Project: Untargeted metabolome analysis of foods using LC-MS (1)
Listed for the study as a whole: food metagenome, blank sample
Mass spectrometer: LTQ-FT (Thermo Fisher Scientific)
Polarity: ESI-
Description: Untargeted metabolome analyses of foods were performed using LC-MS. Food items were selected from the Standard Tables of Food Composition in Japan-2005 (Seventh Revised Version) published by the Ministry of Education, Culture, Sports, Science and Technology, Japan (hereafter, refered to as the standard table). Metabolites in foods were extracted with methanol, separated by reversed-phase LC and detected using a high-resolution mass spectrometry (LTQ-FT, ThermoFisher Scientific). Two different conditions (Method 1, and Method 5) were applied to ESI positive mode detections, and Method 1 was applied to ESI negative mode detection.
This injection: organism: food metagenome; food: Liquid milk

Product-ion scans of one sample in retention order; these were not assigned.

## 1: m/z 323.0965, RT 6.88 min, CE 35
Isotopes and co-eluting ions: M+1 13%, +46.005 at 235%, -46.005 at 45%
S, over 50%:
305.042,279.095,277.119
M, 15 to 50%:
233.150,203.008,160.992
W, up to 15%:
293.355,227.036,210.990,142.823

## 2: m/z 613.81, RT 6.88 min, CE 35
S, over 50%:
595.136,567.761
M, 15 to 50%:
572.687,569.975,551.901,524.991

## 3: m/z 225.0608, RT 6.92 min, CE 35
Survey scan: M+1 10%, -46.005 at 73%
S, over 50%:
179.028
W, up to 15%:
207.009,181.225

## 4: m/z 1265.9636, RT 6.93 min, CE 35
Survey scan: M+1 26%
S, over 50%:
1105.900

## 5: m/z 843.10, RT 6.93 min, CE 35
S, over 50%:
820.613,797.528
M, 15 to 50%:
819.538,754.752

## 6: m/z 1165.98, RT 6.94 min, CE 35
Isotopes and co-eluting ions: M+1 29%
S, over 50%:
1005.865
W, up to 15%:
906.089

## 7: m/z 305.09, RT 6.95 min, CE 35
S, over 50%:
259.137
M, 15 to 50%:
287.089,277.299,261.006
W, up to 15%:
275.079,245.229,215.221,200.906,174.987,142.880

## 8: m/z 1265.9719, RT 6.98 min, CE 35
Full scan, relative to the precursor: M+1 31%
S, over 50%:
1105.972

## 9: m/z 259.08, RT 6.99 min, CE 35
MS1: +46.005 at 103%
S, over 50%:
241.021,215.055,213.001
M, 15 to 50%:
210.916,150.999,126.909
W, up to 15%:
244.083,199.033,112.985,101.036

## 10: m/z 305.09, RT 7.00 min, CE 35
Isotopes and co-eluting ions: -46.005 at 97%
S, over 50%:
259.072
M, 15 to 50%:
287.240,260.882,175.122
W, up to 15%:
287.992,257.298,230.903,229.032,167.124,142.929

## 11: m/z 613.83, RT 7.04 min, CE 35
S, over 50%:
590.983,568.057,523.127
M, 15 to 50%:
592.043,569.294,553.449,307.841

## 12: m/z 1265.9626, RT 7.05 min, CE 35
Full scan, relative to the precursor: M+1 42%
S, over 50%:
1105.743
M, 15 to 50%:
1247.012,1224.389,1221.536,1006.241,926.324

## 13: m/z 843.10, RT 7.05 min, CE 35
S, over 50%:
824.990,796.555
M, 15 to 50%:
819.778,754.765,726.576
W, up to 15%:
824.287

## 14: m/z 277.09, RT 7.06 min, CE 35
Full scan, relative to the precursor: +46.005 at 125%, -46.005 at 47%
S, over 50%:
230.985
M, 15 to 50%:
259.291,246.937,233.070
W, up to 15%:
264.822,221.119,217.126,156.955,142.831,113.108

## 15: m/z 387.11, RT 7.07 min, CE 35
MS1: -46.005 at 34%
S, over 50%:
341.120
W, up to 15%:
374.909,370.013,341.829,340.093,319.067,314.037,283.689,242.220,160.952

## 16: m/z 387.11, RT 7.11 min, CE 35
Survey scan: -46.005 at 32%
S, over 50%:
341.134
M, 15 to 50%:
369.439
W, up to 15%:
346.177,343.144,297.985,161.072

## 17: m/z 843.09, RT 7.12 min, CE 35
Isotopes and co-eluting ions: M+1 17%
S, over 50%:
824.654,810.309
M, 15 to 50%:
734.496

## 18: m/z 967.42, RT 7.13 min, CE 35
S, over 50%:
880.711

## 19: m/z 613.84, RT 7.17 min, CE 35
S, over 50%:
551.691

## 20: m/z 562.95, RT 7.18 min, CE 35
S, over 50%:
539.930,517.041
M, 15 to 50%:
540.804,526.260,520.141,518.606,490.511,488.851,476.014,475.134

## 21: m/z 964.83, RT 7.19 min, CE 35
S, over 50%:
955.873,874.495
M, 15 to 50%:
946.489

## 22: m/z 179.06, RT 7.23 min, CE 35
S, over 50%:
142.974,134.939,118.982,88.885
M, 15 to 50%:
160.913
W, up to 15%:
149.060,130.918,112.995,86.931,70.888

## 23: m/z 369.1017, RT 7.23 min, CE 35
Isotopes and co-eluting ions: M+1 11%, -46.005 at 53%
S, over 50%:
323.138
W, up to 15%:
351.344

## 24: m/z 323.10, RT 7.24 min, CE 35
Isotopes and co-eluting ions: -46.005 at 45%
S, over 50%:
305.084,277.085,161.015
M, 15 to 50%:
275.892,243.181,233.207
W, up to 15%:
234.952,221.050,166.879,112.851

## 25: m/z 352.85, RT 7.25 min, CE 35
S, over 50%:
262.889
M, 15 to 50%:
309.012,218.902
W, up to 15%:
334.722,325.131,307.142,306.065,264.898,221.061,191.000

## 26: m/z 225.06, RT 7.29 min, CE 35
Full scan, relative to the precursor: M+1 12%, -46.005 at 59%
S, over 50%:
178.998
W, up to 15%:
207.061

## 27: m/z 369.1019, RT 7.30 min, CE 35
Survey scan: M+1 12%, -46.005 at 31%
S, over 50%:
323.058

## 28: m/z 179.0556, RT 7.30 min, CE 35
S, over 50%:
160.941,134.898,88.946
M, 15 to 50%:
148.924,142.952,130.962
W, up to 15%:
162.861,151.180,112.934,71.007

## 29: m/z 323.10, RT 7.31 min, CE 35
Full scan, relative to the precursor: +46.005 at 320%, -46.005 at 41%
S, over 50%:
277.105
M, 15 to 50%:
305.199,278.954,233.053,230.966,160.930,143.096,101.015
W, up to 15%:
221.077,113.022

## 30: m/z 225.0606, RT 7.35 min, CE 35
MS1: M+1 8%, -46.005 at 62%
S, over 50%:
178.954
W, up to 15%:
207.085,181.062

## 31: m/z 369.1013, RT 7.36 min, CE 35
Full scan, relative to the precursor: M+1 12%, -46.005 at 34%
S, over 50%:
323.216
W, up to 15%:
350.989

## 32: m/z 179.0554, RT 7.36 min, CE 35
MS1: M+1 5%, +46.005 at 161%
S, over 50%:
134.909
M, 15 to 50%:
160.978,150.890
W, up to 15%:
149.074,143.025,123.008,121.020,118.985,112.939,101.000

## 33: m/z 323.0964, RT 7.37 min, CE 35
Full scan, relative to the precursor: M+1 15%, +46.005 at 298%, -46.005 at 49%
S, over 50%:
305.123,276.995,233.045,161.140
M, 15 to 50%:
281.018,278.904,221.195,142.903
W, up to 15%:
261.775,225.071

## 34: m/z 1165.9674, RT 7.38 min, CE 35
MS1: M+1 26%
S, over 50%:
1006.034
M, 15 to 50%:
485.334
W, up to 15%:
1158.262,1077.361,906.198

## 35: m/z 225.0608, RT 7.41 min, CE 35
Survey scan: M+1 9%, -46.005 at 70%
S, over 50%:
178.928
W, up to 15%:
206.914,195.149,180.928,165.014,152.996,135.075

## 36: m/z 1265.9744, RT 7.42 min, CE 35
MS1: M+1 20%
S, over 50%:
1106.017

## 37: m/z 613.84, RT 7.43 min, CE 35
S, over 50%:
598.474,592.095,590.447,585.990
M, 15 to 50%:
524.695

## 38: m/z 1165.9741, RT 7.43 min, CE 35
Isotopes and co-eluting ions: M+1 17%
S, over 50%:
1005.969
W, up to 15%:
1006.703

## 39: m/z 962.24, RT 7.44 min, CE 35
S, over 50%:
924.544

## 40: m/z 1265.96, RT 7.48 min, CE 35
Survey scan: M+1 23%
S, over 50%:
1106.035,1006.098

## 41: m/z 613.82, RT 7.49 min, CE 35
S, over 50%:
596.437,580.987,547.034,495.717
W, up to 15%:
550.971

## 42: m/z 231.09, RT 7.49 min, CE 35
S, over 50%:
213.086,184.951,116.838
M, 15 to 50%:
203.196,186.868,159.036,153.197
W, up to 15%:
201.010,100.923,98.909

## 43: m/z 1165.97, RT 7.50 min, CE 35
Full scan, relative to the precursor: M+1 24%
S, over 50%:
1005.966
W, up to 15%:
906.359

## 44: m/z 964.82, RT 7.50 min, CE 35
S, over 50%:
895.896,857.056

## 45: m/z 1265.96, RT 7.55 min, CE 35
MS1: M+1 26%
S, over 50%:
1106.209
M, 15 to 50%:
978.814

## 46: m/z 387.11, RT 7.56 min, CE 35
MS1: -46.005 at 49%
S, over 50%:
341.202
M, 15 to 50%:
161.053
W, up to 15%:
370.006,369.063,359.965,342.221,320.141,300.088,179.025,151.022

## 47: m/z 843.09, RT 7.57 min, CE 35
S, over 50%:
798.914,753.452

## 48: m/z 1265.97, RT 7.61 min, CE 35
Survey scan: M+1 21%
S, over 50%:
1105.844
M, 15 to 50%:
922.208
W, up to 15%:
1196.675,1172.049,1106.545,1006.073

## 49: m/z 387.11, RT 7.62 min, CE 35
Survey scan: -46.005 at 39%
S, over 50%:
340.939
M, 15 to 50%:
161.006
W, up to 15%:
369.793,369.139,358.848,343.191,297.123,291.025,263.130,213.150

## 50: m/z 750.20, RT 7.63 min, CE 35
S, over 50%:
731.815,717.744,712.222,705.733,703.508,574.461
M, 15 to 50%:
741.244,677.419,657.717

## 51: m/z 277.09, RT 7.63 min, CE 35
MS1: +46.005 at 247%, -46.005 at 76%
S, over 50%:
231.118
M, 15 to 50%:
259.014,249.022,247.188,216.987
W, up to 15%:
262.926,192.990,189.838,169.103,112.907

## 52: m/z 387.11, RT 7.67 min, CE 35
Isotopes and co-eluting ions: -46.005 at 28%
S, over 50%:
341.051
W, up to 15%:
372.308,369.820,369.045,351.800,342.920,323.218,274.945,240.933,161.031

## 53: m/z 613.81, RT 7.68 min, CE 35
S, over 50%:
582.115,581.277,467.709
M, 15 to 50%:
598.785,596.241,568.129,551.786,528.219,523.904,357.308

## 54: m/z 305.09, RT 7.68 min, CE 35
S, over 50%:
287.105,259.046,175.052
M, 15 to 50%:
260.984,201.199
W, up to 15%:
280.071,274.863,233.184,210.999,160.803

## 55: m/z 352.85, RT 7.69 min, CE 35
S, over 50%:
262.839
W, up to 15%:
308.838,307.084,305.855,264.994,242.220,223.145,218.942,208.779,190.817

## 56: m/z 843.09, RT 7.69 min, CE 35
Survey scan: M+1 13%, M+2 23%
S, over 50%:
819.925
M, 15 to 50%:
706.774

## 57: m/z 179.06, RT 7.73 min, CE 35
S, over 50%:
134.996,89.005
M, 15 to 50%:
160.963,119.046,113.041
W, up to 15%:
151.114,149.033,136.915,124.906,86.917

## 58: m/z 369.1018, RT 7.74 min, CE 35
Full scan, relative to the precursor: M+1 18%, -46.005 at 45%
S, over 50%:
323.139
W, up to 15%:
350.803

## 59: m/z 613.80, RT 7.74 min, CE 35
S, over 50%:
585.700,566.173
M, 15 to 50%:
595.425,567.998,553.648,480.086,477.933

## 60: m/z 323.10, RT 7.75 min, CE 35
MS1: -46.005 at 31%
S, over 50%:
305.082,277.120,232.995,125.146
M, 15 to 50%:
279.209,235.042,221.029,210.955,179.083,160.910
